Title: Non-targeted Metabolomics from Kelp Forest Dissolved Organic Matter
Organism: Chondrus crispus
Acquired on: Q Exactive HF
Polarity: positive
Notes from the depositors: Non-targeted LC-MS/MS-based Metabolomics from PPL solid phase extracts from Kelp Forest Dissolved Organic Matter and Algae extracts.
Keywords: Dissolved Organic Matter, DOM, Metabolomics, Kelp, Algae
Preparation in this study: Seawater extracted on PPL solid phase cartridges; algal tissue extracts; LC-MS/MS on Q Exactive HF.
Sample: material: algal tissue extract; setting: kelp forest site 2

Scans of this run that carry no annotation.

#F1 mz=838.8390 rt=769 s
w 0-8%	74.0970 106.1302 294.9350 507.8010 509.4489 596.4166
m 8-33%	303.3267 362.9283
s 33-100%	90.9771 158.9641 226.9513

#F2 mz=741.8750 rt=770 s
w 0-8%	57.9628 62.9825 303.3524 362.9265
m 8-33%	197.9754 303.3160
s 33-100%	90.9772 129.9876 158.9644 226.9518 265.9622

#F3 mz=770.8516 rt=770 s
w 0-8%	74.0971 81.9817 99.9200 103.0653 117.9276 120.1172 184.0730
m 8-33%	303.3318 362.9251
s 33-100%	90.9772 158.9642 226.9517

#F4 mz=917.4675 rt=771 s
w 0-8%	84.9830 90.9772 101.9384 138.0451 140.0630 216.1473 226.9520 458.0701 505.7311 893.0162
m 8-33%	129.9876 265.9618 270.9859 303.3079 303.3439 379.1852 551.2645 661.2266
s 33-100%	329.0264 583.2535 917.4634

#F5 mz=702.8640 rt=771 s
w 0-8%	107.0468 219.0733 219.0951 294.9356 362.9268
s 33-100%	90.9771 158.9641 226.9516

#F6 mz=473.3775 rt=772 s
m 8-33%	99.9195 161.1454 176.1048 217.7454 304.8570
s 33-100%	74.0971

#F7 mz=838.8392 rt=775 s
w 0-8%	74.0971 83.9959 89.1212 129.9888 139.1303 185.9262 199.1103 294.9402 303.3446 388.7900 430.9136
m 8-33%	362.9260
s 33-100%	90.9771 158.9641 226.9516

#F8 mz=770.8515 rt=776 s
w 0-8%	64.9776 74.0968 79.9480 92.9822 184.0739 284.9994 294.9383 432.4658 531.6520
m 8-33%	303.3339 362.9267
s 33-100%	90.9771 158.9640 226.9515

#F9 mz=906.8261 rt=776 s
w 0-8%	275.7759 294.9398 430.9141 751.8756 821.4760
m 8-33%	303.3392 362.9253
s 33-100%	90.9771 158.9643 226.9515

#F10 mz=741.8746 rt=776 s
w 0-8%	66.0457 76.0062 264.2603 561.1627
m 8-33%	62.9822 197.9748
s 33-100%	90.9771 129.9875 158.9637 226.9511 265.9622

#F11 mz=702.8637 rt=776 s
w 0-8%	89.0601 129.9873 219.0824 230.2155 303.3493 362.9274 398.3707
s 33-100%	90.9771 158.9641 226.9514

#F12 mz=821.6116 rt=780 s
w 0-8%	61.0292 85.0288 168.1310 243.0848 577.9105 602.4052
m 8-33%	184.0737 497.3107 565.3701
s 33-100%	821.6101

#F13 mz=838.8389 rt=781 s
w 0-8%	137.0865 174.0973 186.8080 206.9618 226.9262 226.9717 252.1638 270.8620 294.9384 303.3167 430.9170
m 8-33%	362.9261
s 33-100%	90.9771 158.9640 226.9517

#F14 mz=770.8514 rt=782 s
w 0-8%	74.0968 105.9015 112.0394 129.9875 248.9526 290.9789 294.9392 332.9599 513.2730
m 8-33%	303.3288 362.9251
s 33-100%	90.9771 158.9643 226.9515

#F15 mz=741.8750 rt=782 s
w 0-8%	85.9977 204.0747 244.9084 472.9372 581.1030
m 8-33%	62.9825 197.9749 303.3112 303.3522
s 33-100%	90.9771 129.9877 158.9641 226.9515 265.9620

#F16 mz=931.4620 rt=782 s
w 0-8%	69.9137 88.1246 123.1460 286.9782
m 8-33%	270.9861 347.1963
s 33-100%	329.0275 629.2372 931.4625

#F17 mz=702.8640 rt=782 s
w 0-8%	129.9875 149.8872 160.8776 303.3393 362.9265
s 33-100%	90.9771 158.9642 226.9516

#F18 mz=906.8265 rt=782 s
w 0-8%	74.0969 226.8914 268.2184 294.9378 303.3371 318.3975 334.8867 340.7789 504.5824 625.4811 897.8192
m 8-33%	362.9282 430.9112
s 33-100%	90.9772 158.9644 226.9514

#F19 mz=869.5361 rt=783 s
w 0-8%	135.1181
m 8-33%	303.3271 459.2150 497.3080 545.3059 591.2638 592.2673
s 33-100%	533.2562 593.2743 801.5468

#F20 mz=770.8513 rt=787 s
w 0-8%	62.8900 74.0972 128.8485 143.9344 184.0741 200.9869 224.2342 294.9391 303.3184 362.9260 424.8305 602.0106
s 33-100%	90.9771 158.9642 226.9516

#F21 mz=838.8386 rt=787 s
w 0-8%	62.0703 74.0969 82.1030 124.8565 168.8101 294.9384 388.7708 430.9156
m 8-33%	362.9267
s 33-100%	90.9771 158.9643 226.9515

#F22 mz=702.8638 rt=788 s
w 0-8%	129.9874 294.9399 303.3224 362.9248
s 33-100%	90.9771 158.9642 226.9515

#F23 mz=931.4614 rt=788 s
w 0-8%	66.9643 69.9135 87.9856 198.9649 210.9651 286.9808 288.9977 303.3188 446.9705 552.6029 773.6340
m 8-33%	270.9861 347.1950
s 33-100%	329.0276 629.2366 931.4614

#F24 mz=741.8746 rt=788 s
w 0-8%	339.8097 554.4135
m 8-33%	62.9825 197.9755 216.8834 216.9092 303.3271
s 33-100%	90.9771 129.9877 158.9641 226.9517 265.9625

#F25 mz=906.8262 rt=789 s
w 0-8%	74.0968 133.9662 251.7561 294.9406 653.7059 753.4867 846.7409 874.4578
m 8-33%	303.3240 362.9237 430.9141
s 33-100%	90.9771 158.9642 226.9516

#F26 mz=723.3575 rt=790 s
w 0-8%	129.9874 229.2356 719.3138
m 8-33%	303.3140 603.4093
s 33-100%	723.3557

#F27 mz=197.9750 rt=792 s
w 0-8%	54.9727 83.0862 196.1285
m 8-33%	85.9980 90.9772
s 33-100%	62.9824 129.9876 142.1592

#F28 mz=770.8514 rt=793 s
w 0-8%	74.0972 89.1198 184.0731 190.1867 294.9386 303.3123 303.3470 309.1897 329.0621 350.6904 362.9262 556.2879 629.9042
s 33-100%	90.9771 158.9642 226.9517

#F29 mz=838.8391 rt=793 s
w 0-8%	129.9879 278.0943 294.9393 303.3377 430.9150 516.9108 567.5654
m 8-33%	362.9258
s 33-100%	90.9771 158.9642 226.9516

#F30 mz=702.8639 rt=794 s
w 0-8%	129.9883 209.2000 303.3150 362.9254 367.0686
m 8-33%	216.8935
s 33-100%	90.9771 158.9642 226.9516

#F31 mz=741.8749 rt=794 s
w 0-8%	89.9013 101.8804 265.9313 391.9108 440.9509 604.4718
m 8-33%	62.9824 197.9751 303.3376
s 33-100%	90.9772 129.9878 158.9642 226.9515 265.9624

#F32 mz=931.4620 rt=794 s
w 0-8%	87.8728 198.9652 352.7431 678.6301 696.9319 837.7871
m 8-33%	270.9865 347.1949
s 33-100%	329.0281 629.2368 931.4612

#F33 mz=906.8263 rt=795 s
w 0-8%	74.0974 75.0473 116.0424 140.0172 156.1311 215.9032 294.9392 303.3486 627.4193 656.3287 860.1432
m 8-33%	362.9255 430.9142
s 33-100%	90.9772 158.9641 226.9516

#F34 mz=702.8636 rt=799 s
w 0-8%	109.0816 201.0552 294.9390 303.3085 362.9248
s 33-100%	90.9772 158.9641 226.9516

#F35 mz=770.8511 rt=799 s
w 0-8%	64.9357 129.9881 134.1087 184.0734 214.9860 226.9260 294.9379 303.3323 338.2430 339.3274 422.0742
m 8-33%	362.9269
s 33-100%	90.9772 158.9642 226.9516

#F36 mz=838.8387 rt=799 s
w 0-8%	129.9880 159.0967 184.0746 212.8418 216.9757 294.9379 303.3221 430.9118
m 8-33%	217.0018 362.9269
s 33-100%	90.9772 158.9642 226.9515

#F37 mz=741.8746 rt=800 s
w 0-8%	54.9626 62.9823 81.9020 303.3247 452.1559 564.0799
m 8-33%	197.9747
s 33-100%	90.9771 129.9876 158.9642 226.9515 265.9625

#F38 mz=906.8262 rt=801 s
w 0-8%	85.0017 129.9879 226.9264 294.9383 298.3345 303.3080 303.3447 430.9125 518.8445 553.2216
m 8-33%	362.9268
s 33-100%	90.9771 158.9640 226.9516

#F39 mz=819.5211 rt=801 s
w 0-8%	97.1011 164.0391 252.1821
m 8-33%	129.9874 184.0748 265.9615 495.2950 497.3085 523.3260
s 33-100%	751.5314

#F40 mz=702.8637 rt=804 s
w 0-8%	303.3375 362.9274
s 33-100%	90.9771 158.9642 226.9514

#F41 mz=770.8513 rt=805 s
w 0-8%	184.0737 294.9377 366.6633
m 8-33%	362.9249
s 33-100%	90.9771 158.9641 226.9515

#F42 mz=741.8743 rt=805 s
w 0-8%	78.0291 208.8557 260.1153 401.9327
m 8-33%	62.9822 197.9745 221.2057
s 33-100%	90.9772 129.9875 158.9643 226.9513 265.9624

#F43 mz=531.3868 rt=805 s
w 0-8%	95.0862 158.9639 275.2581 279.7317 345.9427 498.0116
m 8-33%	81.0703 90.9772
s 33-100%	531.3882

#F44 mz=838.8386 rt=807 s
w 0-8%	75.0095 129.9882 226.9262 265.9621 303.3214 303.3548 306.9851 369.3574 430.9130 555.5233 693.5283 781.2592
m 8-33%	362.9267
s 33-100%	90.9771 158.9643 226.9518

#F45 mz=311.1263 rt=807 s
w 0-8%	125.9919 175.0334 279.0292
m 8-33%	303.3264
s 33-100%	142.9387 311.1266

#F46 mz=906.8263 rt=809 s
w 0-8%	90.1042 94.1291 294.9428 466.2926 747.1598
m 8-33%	362.9263 430.9133
s 33-100%	90.9771 158.9644 226.9515

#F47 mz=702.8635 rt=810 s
w 0-8%	129.9875 362.9247 481.4736 651.2225
s 33-100%	90.9771 158.9642 226.9515

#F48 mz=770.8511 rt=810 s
w 0-8%	224.9489 294.9389 324.9117 493.4685 626.8229 642.7155
m 8-33%	362.9261
s 33-100%	90.9771 158.9641 226.9514

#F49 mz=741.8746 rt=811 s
w 0-8%	71.0003 198.9560 663.5421
m 8-33%	62.9823 197.9743
s 33-100%	90.9771 129.9877 158.9640 226.9512 265.9625

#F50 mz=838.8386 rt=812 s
w 0-8%	67.0239 86.0970 226.9261 252.7798 294.9399 430.9153 618.1404
m 8-33%	362.9257
s 33-100%	90.9771 158.9642 226.9514

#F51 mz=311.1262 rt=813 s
w 0-8%	203.9844
m 8-33%	303.3264
s 33-100%	142.9386 311.1265
